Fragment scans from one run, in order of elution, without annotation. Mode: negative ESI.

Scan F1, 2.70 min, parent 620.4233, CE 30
strong (>30%): 620.422 327.229 201.148
medium (5-30%): 546.338 283.241 218.100
weak (<5%): 584.257 464.331 436.287 436.273 418.273 327.280 283.262 236.114 229.195 173.120 59.014

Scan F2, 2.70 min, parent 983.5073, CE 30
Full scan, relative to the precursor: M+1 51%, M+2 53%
strong (>30%): 983.505
weak (<5%): 947.572 947.520 671.321 291.195

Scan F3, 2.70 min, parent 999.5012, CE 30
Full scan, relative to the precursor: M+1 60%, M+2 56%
strong (>30%): 999.516
medium (5-30%): 289.178
weak (<5%): 983.528 983.485 981.506 945.546 945.497 713.308 687.322 673.336 415.144 397.134

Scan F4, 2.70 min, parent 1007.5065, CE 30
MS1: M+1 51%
strong (>30%): 1007.510
medium (5-30%): 971.511
weak (<5%): 999.539 999.503 699.362

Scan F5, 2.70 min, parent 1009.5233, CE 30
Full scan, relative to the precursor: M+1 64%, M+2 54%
strong (>30%): 1009.527
weak (<5%): 973.586 973.549 971.521

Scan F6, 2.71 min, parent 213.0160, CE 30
strong (>30%): 59.013

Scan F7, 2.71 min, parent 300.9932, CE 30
strong (>30%): 301.092

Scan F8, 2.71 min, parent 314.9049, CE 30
strong (>30%): 258.919 235.955 146.865

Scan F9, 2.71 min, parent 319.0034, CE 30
strong (>30%): 257.955 138.988

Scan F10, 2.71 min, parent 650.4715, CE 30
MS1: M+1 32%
strong (>30%): 650.465 614.233
medium (5-30%): 358.008 357.987 356.985 201.149
weak (<5%): 466.328 357.978

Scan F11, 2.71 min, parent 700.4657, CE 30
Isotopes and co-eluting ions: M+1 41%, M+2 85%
strong (>30%): 650.475
medium (5-30%): 201.146
weak (<5%): 648.383

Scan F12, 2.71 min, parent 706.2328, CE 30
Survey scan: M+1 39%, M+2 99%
strong (>30%): 656.278 656.224 620.270 620.190 144.870
medium (5-30%): 656.248 620.241 310.032

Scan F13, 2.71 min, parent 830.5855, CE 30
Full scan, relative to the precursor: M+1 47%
strong (>30%): 830.592
medium (5-30%): 812.566 780.583
weak (<5%): 780.633 778.579 756.624 756.584 464.316 365.280 365.261 347.274 347.252

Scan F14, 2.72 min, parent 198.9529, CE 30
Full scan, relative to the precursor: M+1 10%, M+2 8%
strong (>30%): 43.000
medium (5-30%): 116.931

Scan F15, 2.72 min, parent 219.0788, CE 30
strong (>30%): 182.936 180.921 152.923 79.956
medium (5-30%): 122.924 59.014
weak (<5%): 61.017

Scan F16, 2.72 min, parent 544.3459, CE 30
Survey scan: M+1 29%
strong (>30%): 494.357
medium (5-30%): 492.361 492.341
weak (<5%): 494.447 494.298 365.037

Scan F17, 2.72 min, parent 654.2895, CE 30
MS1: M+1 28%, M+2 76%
strong (>30%): 618.218 616.250 616.209 604.292 546.354 92.928

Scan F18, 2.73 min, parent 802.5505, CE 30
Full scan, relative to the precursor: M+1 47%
strong (>30%): 802.558
medium (5-30%): 784.575 784.545 752.555
weak (<5%): 752.608 750.547 657.481 365.262 347.259 303.226

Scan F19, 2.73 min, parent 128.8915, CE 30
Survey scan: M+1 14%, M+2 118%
strong (>30%): 128.893

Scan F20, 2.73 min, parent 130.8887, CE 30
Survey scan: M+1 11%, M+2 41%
strong (>30%): 130.889
weak (<5%): 130.491

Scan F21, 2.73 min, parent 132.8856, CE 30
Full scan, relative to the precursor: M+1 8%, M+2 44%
strong (>30%): 132.886
medium (5-30%): 97.933

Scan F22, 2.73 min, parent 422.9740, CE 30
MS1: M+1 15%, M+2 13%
strong (>30%): 422.977
weak (<5%): 285.028 208.962 198.992 170.995 152.984 136.941 128.896 96.958

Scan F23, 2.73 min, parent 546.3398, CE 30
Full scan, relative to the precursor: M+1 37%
strong (>30%): 494.364 327.230 283.242 218.102
medium (5-30%): 546.336 528.282 510.222 496.369 496.325 494.389 494.340 236.109 177.170
weak (<5%): 436.282

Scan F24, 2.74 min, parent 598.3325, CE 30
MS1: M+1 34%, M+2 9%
strong (>30%): 546.342 327.234
medium (5-30%): 548.346 329.238 283.243 218.101
weak (<5%): 501.299 501.275 328.233 236.111 229.195

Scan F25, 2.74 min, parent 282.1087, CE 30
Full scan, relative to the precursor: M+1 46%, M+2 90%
strong (>30%): 99.009 70.945

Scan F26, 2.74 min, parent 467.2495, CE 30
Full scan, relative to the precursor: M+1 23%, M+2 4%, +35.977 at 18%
strong (>30%): 467.244
medium (5-30%): 431.019 429.171 275.940 240.174 227.137 199.106 144.974 142.972 130.086

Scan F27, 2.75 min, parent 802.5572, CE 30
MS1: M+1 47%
strong (>30%): 802.556 784.549
medium (5-30%): 752.565 628.414
weak (<5%): 752.524 750.548 750.529 555.293 555.272 365.318 347.259 303.241

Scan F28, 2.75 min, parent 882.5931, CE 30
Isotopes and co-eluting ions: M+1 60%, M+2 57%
strong (>30%): 882.597 832.605
medium (5-30%): 814.577 802.570 802.545 784.543
weak (<5%): 814.615

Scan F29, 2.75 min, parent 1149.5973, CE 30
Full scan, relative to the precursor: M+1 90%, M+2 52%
strong (>30%): 1149.606
weak (<5%): 1149.733

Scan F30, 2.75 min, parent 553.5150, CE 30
strong (>30%): 535.247 503.382 503.366 409.978

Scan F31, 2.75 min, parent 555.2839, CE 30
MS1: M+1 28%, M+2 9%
strong (>30%): 555.287
weak (<5%): 225.007

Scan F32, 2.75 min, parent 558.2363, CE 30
strong (>30%): 555.286
medium (5-30%): 522.260
weak (<5%): 556.510 508.346

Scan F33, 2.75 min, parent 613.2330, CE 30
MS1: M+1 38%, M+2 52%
strong (>30%): 613.231 555.279 356.989
medium (5-30%): 558.293
weak (<5%): 577.255 577.238 555.044 375.001 282.963

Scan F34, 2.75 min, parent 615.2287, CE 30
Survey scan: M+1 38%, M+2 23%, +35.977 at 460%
strong (>30%): 615.228 555.278 358.986
medium (5-30%): 376.994
weak (<5%): 613.248 579.269 579.239 577.235 565.410 565.368 557.299 557.277 359.036 357.994 356.989 284.956

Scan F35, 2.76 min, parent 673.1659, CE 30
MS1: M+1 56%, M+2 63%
strong (>30%): 673.165
medium (5-30%): 637.166 613.225 578.179
weak (<5%): 671.039 637.222 622.155 615.230 593.244 593.218 593.193 593.179 564.172 563.145 561.156 561.125 555.275 356.995 356.972

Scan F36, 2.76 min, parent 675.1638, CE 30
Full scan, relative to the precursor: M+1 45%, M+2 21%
strong (>30%): 675.170
medium (5-30%): 637.159
weak (<5%): 673.160 639.228 639.187 639.158 639.129 637.188 637.128 615.220 595.193 593.231 593.181 592.135 580.177 578.178 564.161 563.178 561.182 561.144 518.157 358.979

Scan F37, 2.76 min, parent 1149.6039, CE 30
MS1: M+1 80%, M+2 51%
strong (>30%): 1149.600
weak (<5%): 675.191

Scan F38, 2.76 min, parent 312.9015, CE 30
strong (>30%): 258.923 258.908

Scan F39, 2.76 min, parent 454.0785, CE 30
strong (>30%): 454.078 322.984 221.975
medium (5-30%): 340.995 304.972 237.955 130.082
weak (<5%): 237.965 155.117 143.124

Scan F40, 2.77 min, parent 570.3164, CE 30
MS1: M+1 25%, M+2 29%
strong (>30%): 520.325 301.216
medium (5-30%): 257.221
weak (<5%): 534.211 496.360 475.247 460.178 236.114 218.102

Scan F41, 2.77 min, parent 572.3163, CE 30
strong (>30%): 536.252 536.218 520.329 301.213
medium (5-30%): 522.346 303.227 302.213 257.234 257.219 236.114
weak (<5%): 72.991

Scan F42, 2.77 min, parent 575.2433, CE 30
strong (>30%): 575.251
weak (<5%): 539.258 299.033

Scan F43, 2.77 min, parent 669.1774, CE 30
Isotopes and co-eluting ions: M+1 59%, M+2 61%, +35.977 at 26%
strong (>30%): 633.194 609.178 609.154 533.169 533.139
medium (5-30%): 631.208 631.190 609.226 609.206 565.180 537.176 533.103 374.959
weak (<5%): 631.168 575.234

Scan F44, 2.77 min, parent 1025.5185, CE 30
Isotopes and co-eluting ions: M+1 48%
strong (>30%): 1025.524
weak (<5%): 989.556 989.503 628.418

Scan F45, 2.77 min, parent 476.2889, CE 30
strong (>30%): 476.295 476.273

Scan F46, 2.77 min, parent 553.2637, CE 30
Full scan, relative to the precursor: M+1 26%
strong (>30%): 553.269
weak (<5%): 551.493 503.379 503.360 225.004

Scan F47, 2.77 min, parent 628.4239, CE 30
strong (>30%): 628.421 409.307
medium (5-30%): 592.322 553.262 365.317 311.262 218.110 218.096 200.051 130.884
weak (<5%): 236.121

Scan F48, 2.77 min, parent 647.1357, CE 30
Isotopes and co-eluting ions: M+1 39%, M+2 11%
strong (>30%): 647.139 611.161 609.163 535.148 533.147
medium (5-30%): 565.166
weak (<5%): 611.230 609.263 567.180 567.165 553.139 539.166 537.176 507.156 505.146

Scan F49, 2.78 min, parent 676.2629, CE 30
strong (>30%): 647.133 640.179 638.164 616.218
medium (5-30%): 640.153 638.191 638.132 626.402 611.173 609.155 594.157 579.167 562.134 407.287
weak (<5%): 594.236 581.179

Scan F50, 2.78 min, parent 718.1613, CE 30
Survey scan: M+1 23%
strong (>30%): 718.167
medium (5-30%): 715.900 648.150 640.181 638.171 630.435 628.431 626.121 605.202 604.174 578.169 409.304
weak (<5%): 409.313

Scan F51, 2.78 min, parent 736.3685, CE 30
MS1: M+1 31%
strong (>30%): 92.925

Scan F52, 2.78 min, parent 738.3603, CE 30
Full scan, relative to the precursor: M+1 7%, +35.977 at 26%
strong (>30%): 688.435 614.305 584.287 570.290
medium (5-30%): 658.352 658.337 540.282 540.261 510.279 94.924 92.931

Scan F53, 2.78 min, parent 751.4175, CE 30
strong (>30%): 715.464 715.434

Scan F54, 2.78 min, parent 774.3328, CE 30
strong (>30%): 756.518 756.495 738.226 722.343 688.380 686.378 686.356 662.153 130.888
medium (5-30%): 724.343

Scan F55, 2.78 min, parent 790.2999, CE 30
strong (>30%): 740.322 738.308 688.364 658.516 146.864
medium (5-30%): 754.194 740.348 704.342 702.313 695.260 310.026 146.875 144.872 130.887

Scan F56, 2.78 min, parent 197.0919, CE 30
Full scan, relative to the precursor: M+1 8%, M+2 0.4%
strong (>30%): 59.016

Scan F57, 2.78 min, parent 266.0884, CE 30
strong (>30%): 96.958

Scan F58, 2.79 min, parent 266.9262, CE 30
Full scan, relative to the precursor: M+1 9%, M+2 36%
strong (>30%): 266.903

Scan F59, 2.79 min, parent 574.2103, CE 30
strong (>30%): 538.241 464.309
medium (5-30%): 574.209 303.243 303.236 302.221 213.943
weak (<5%): 513.146 464.333 298.215

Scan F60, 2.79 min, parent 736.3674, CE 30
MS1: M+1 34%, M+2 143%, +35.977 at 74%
strong (>30%): 686.395 92.928
medium (5-30%): 686.343

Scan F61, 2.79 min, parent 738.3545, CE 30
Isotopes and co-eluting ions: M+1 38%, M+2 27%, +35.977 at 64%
strong (>30%): 688.456 688.427 688.386 658.364 658.329 614.311 584.321 570.317 570.298 570.276 94.925
medium (5-30%): 702.350 596.335 540.276 92.930

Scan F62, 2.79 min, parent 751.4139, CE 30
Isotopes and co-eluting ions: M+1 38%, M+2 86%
strong (>30%): 751.409 715.441
medium (5-30%): 715.402

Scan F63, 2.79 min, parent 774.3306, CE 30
strong (>30%): 724.362 688.382 688.363 686.356 645.169
medium (5-30%): 756.535 756.517 756.493 738.234 724.344 688.341 662.176 662.160 662.140 656.156 130.888 129.897
weak (<5%): 774.320 736.228 722.369 722.324 686.394

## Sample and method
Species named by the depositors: Galaxea fascicularis, Clavularia inflata
Mass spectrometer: ABI Sciex 6600 TripleTOF
Material: whole coral holobiont
Method: HILIC, negative mode
Time: 72 h
Treatment: heat stress (33 °C)
Run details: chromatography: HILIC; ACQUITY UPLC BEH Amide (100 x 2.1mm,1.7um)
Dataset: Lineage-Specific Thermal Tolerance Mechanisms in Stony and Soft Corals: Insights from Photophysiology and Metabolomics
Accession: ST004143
